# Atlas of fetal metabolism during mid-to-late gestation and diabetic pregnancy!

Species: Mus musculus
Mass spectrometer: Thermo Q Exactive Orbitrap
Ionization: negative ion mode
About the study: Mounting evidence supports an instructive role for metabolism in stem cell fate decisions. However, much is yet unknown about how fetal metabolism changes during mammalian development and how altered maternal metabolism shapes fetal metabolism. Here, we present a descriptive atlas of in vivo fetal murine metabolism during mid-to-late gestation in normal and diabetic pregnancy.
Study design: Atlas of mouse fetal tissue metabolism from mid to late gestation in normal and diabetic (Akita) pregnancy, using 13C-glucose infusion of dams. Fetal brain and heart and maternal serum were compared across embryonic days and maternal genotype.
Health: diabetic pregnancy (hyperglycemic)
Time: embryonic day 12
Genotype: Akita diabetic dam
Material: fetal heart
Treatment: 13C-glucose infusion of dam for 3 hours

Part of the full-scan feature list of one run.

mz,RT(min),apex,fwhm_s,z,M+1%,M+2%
271.9074,17.76,1.3e4,71,-,-,-
327.9842,17.76,1.0e4,270,-,-,-
344.8520,17.76,9.5e3,115,-,-,-
200.9563,17.81,1.7e5,99,-,-,-
312.0104,17.81,1.1e5,68,-,-,-
204.9122,17.81,9.1e4,78,-,-,-
224.9148,17.81,5.7e4,68,-,-,-
356.0003,17.81,2.0e4,54,-,-,-
298.9397,17.81,1.8e4,44,-,-,-
248.9269,17.81,1.7e4,54,-,-,-
206.9364,17.81,1.6e4,290,-,-,-
346.8762,17.81,1.5e4,211,-,-,-
288.8945,17.81,1.4e4,225,-,-,-
282.9040,17.81,1.0e4,163,-,-,-
308.8815,17.81,1.0e4,27,-,-,-
229.9500,17.81,1.0e4,68,-,-,-
337.8787,17.81,9.9e3,23,-,-,-
393.9556,17.81,9.7e3,64,-,-,-
120.9951,17.81,9.0e3,201,-,-,-
340.8958,17.81,8.8e3,58,-,-,-
450.8154,17.81,8.2e3,17,-,-,-
244.9050,17.86,7.1e4,44,-,-,-
306.8965,17.86,3.7e4,58,-,-,-
300.9159,17.86,3.4e4,54,-,-,-
247.9112,17.86,2.3e4,37,-,-,-
292.9082,17.86,2.2e4,54,-,-,-
286.9218,17.86,1.6e4,37,-,-,-
448.8353,17.86,1.5e4,34,-,-,-
280.8971,17.86,1.4e4,20,-,-,-
353.8751,17.86,1.3e4,30,-,-,-
426.8535,17.86,1.3e4,64,-,-,-
166.0771,17.86,1.2e4,51,-,-,-
410.8235,17.86,1.1e4,37,-,-,-
255.8999,17.86,1.0e4,51,-,-,-
245.9768,17.86,8.2e3,150,-,-,-
141.0543,17.86,7.7e3,136,-,-,-
163.0753,17.86,7.6e3,20,-,-,-
266.9285,17.92,1.4e5,47,-,-,-
246.9291,17.92,9.8e4,95,-,-,-
328.8783,17.92,9.2e4,44,-,-,-
377.9819,17.92,8.4e4,41,-,-,-
310.8769,17.92,6.4e4,40,-,-,-
262.9072,17.92,6.4e4,51,-,-,-
312.9010,17.92,5.6e4,47,-,-,-
288.8860,17.92,3.8e4,51,-,-,-
378.8723,17.92,2.6e4,37,-,-,-
240.9493,17.92,1.7e4,34,-,-,-
348.8741,17.92,1.4e4,41,-,-,-
454.8389,17.92,1.4e4,27,-,-,-
339.1989,17.92,1.3e4,538,-,-,-
422.0079,17.92,1.3e4,37,-,-,-
148.0601,17.92,1.2e4,541,-,-,-
341.8680,17.92,1.0e4,17,-,-,-
332.9001,17.98,8.4e4,30,-,-,-
394.8495,17.98,7.4e4,34,-,-,-
306.9209,17.98,6.2e4,27,-,-,-
350.8692,17.98,5.6e4,30,-,-,-
434.8417,17.98,5.1e4,27,-,-,-
500.8126,17.98,4.4e4,20,-,-,-
264.9077,17.98,4.1e4,54,-,-,-
418.8652,17.98,4.1e4,20,-,-,-
417.9744,17.98,3.7e4,34,-,-,-
352.8931,17.98,3.7e4,34,-,-,-
370.8717,17.98,3.5e4,30,-,-,-
483.9455,17.98,2.9e4,24,-,-,-
436.8429,17.98,2.7e4,24,-,-,-
330.8799,17.98,2.6e4,34,-,-,-
238.9122,17.98,1.7e4,30,-,-,-
461.9640,17.98,1.6e4,34,-,-,-
333.8790,17.98,1.6e4,24,-,-,-
505.9902,17.98,1.5e4,34,-,-,-
304.9005,17.98,1.5e4,27,-,-,-
146.9646,17.98,1.4e4,40,-,-,-
484.8356,17.98,1.3e4,14,-,-,-
406.8799,17.98,1.2e4,30,-,-,-
295.9219,17.98,1.1e4,44,-,-,-
372.8923,18.04,1.0e5,27,-,-,-
291.8946,18.04,9.2e4,20,-,-,-
344.8760,18.04,8.7e4,20,-,-,-
364.8722,18.04,7.6e4,20,-,-,-
438.8640,18.04,6.9e4,24,-,-,-
311.8905,18.04,6.5e4,20,-,-,-
336.8876,18.04,6.1e4,20,-,-,-
303.9016,18.04,6.0e4,20,-,-,-
416.8409,18.04,5.7e4,27,-,-,-
478.8561,18.04,5.4e4,20,-,-,-
250.9198,18.04,4.4e4,27,-,-,-
258.9086,18.04,3.5e4,20,-,-,-
456.8330,18.04,3.1e4,24,-,-,-
283.9057,18.04,2.9e4,20,-,-,-
313.9011,18.04,2.6e4,17,-,-,-
589.9098,18.04,2.6e4,17,-,-,-
432.8567,18.04,2.4e4,20,-,-,-
239.9287,18.04,2.2e4,30,-,-,-
524.8288,18.04,2.1e4,17,-,-,-
449.8431,18.04,2.1e4,14,-,-,-
611.9546,18.04,2.0e4,17,-,-,-
606.7774,18.04,2.0e4,17,-,-,-
544.8281,18.04,2.0e4,14,-,-,-
562.7966,18.04,1.7e4,17,-,-,-
397.8581,18.09,7.8e4,20,-,-,-
366.8839,18.09,7.5e4,20,-,-,-
356.8840,18.09,7.5e4,24,2,25,-
450.8404,18.09,6.9e4,20,-,-,-
417.8540,18.09,6.6e4,20,-,-,-
409.8659,18.09,6.6e4,20,-,-,-
333.8975,18.09,5.5e4,31,-,-,-
389.8688,18.09,5.2e4,20,-,-,-
399.8692,18.09,5.0e4,24,-,-,-
419.8654,18.09,5.0e4,24,-,-,-
452.8512,18.09,4.7e4,20,-,-,-
462.8478,18.09,4.5e4,24,-,-,-
523.8181,18.09,4.5e4,17,-,-,-
515.8294,18.09,4.4e4,20,-,-,-
503.8222,18.09,4.3e4,20,-,-,-
386.8798,18.09,4.1e4,24,-,-,-
470.8360,18.09,4.0e4,14,-,-,-
442.8510,18.09,3.9e4,20,-,-,-
609.7863,18.09,3.6e4,17,-,-,-
396.8603,18.09,3.3e4,17,-,-,-
376.8640,18.09,3.0e4,14,-,-,-
439.8616,18.09,2.9e4,24,-,-,-
210.0794,18.09,2.9e4,20,-,-,-
576.7999,18.09,2.8e4,17,-,-,-
555.8059,18.09,2.8e4,24,-,-,-
644.7832,18.09,2.7e4,31,-,-,-
346.8872,18.09,2.6e4,17,-,-,-
373.8838,18.09,2.4e4,14,-,-,-
323.8820,18.09,2.4e4,14,-,-,-
840.6959,18.09,2.3e4,14,-,-,-
628.7673,18.09,2.2e4,14,-,-,-
379.8724,18.09,1.6e4,17,-,-,-
505.8329,18.15,6.0e4,24,-,-,-
495.8332,18.15,5.5e4,17,-,-,-
183.0286,18.15,4.9e4,41,-,-,-
558.8147,18.15,4.4e4,34,-,-,-
538.8188,18.15,4.1e4,27,-,-,-
556.8035,18.15,4.0e4,24,-,-,-
485.8367,18.15,3.8e4,34,-,-,-
101.9794,18.15,3.6e4,48,-,-,-
568.8116,18.15,3.1e4,31,-,-,-
715.7521,18.15,3.0e4,34,-,-,-
591.8006,18.15,2.9e4,21,-,-,-
611.7967,18.15,2.6e4,24,-,-,-
664.7782,18.15,2.5e4,17,-,-,-
472.8484,18.15,2.2e4,24,-,-,-
641.7739,18.15,2.2e4,17,-,-,-
694.7605,18.15,2.2e4,31,-,-,-
621.7924,18.15,1.7e4,13,-,-,-
103.0135,18.15,1.7e4,544,-,-,-
254.0695,18.15,1.4e4,20,-,-,-
401.3685,18.21,1.0e5,34,-,-,-
314.8991,18.21,9.3e4,34,-,-,-
852.7128,18.21,3.2e4,31,-,-,-
449.8590,18.21,2.8e4,34,-,-,-
800.7246,18.21,2.5e4,31,-,-,-
970.6782,18.21,2.5e4,28,-,-,-
761.2506,18.21,2.5e4,21,-,-,-
399.8826,18.21,2.2e4,31,-,-,-
768.7334,18.21,2.1e4,13,-,-,-
100.9951,18.26,1.8e5,38,-,-,-
484.8491,18.26,1.4e5,38,-,-,-
100.9740,18.26,1.2e5,17,-,-,-
348.3865,18.26,9.8e4,38,2,49,-
526.8261,18.26,9.6e4,31,-,-,-
696.7731,18.26,8.7e4,31,-,-,-
707.7667,18.26,8.7e4,28,-,-,-
732.0906,18.26,8.1e4,28,-,-,-
601.8028,18.26,7.2e4,34,-,-,-
100.9568,18.26,6.3e4,17,-,-,-
590.8131,18.26,5.1e4,31,-,-,-
100.9798,18.26,4.5e4,41,-,-,-
441.8623,18.26,3.6e4,38,-,-,-
580.3104,18.26,3.6e4,31,2,99,-
789.7357,18.26,3.3e4,24,-,-,-
944.0177,18.26,3.3e4,17,-,-,-
295.4045,18.26,3.3e4,31,-,-,-
91.6373,18.26,3.0e4,24,-,-,-
845.2222,18.26,2.7e4,24,2,92,-
845.3898,18.26,2.5e4,21,3,101,-
895.6986,18.26,2.3e4,21,-,-,-
724.7692,18.26,2.0e4,21,-,-,-
774.7442,18.26,2.0e4,17,-,-,-
114.9566,18.26,1.6e4,661,-,-,-
683.4373,18.32,1.1e5,24,-,-,-
802.7379,18.32,1.0e5,31,-,-,-
877.7049,18.32,1.0e5,31,1,23,-
897.7022,18.32,9.4e4,28,1,23,-
122.9610,18.32,8.1e4,14,-,-,-
838.0543,18.32,7.5e4,21,-,-,-
122.9501,18.32,7.1e4,34,-,-,-
613.2960,18.32,6.5e4,31,2,93,-
950.6843,18.32,6.4e4,24,-,-,-
813.7311,18.32,5.7e4,28,-,-,-
560.3145,18.32,5.2e4,28,2,50,-
758.7502,18.32,3.7e4,38,-,-,-
772.2420,18.32,3.6e4,21,-,-,-
648.1155,18.32,3.5e4,21,-,-,-
655.2873,18.32,3.3e4,27,-,-,-
739.2566,18.32,3.3e4,24,2,110,-
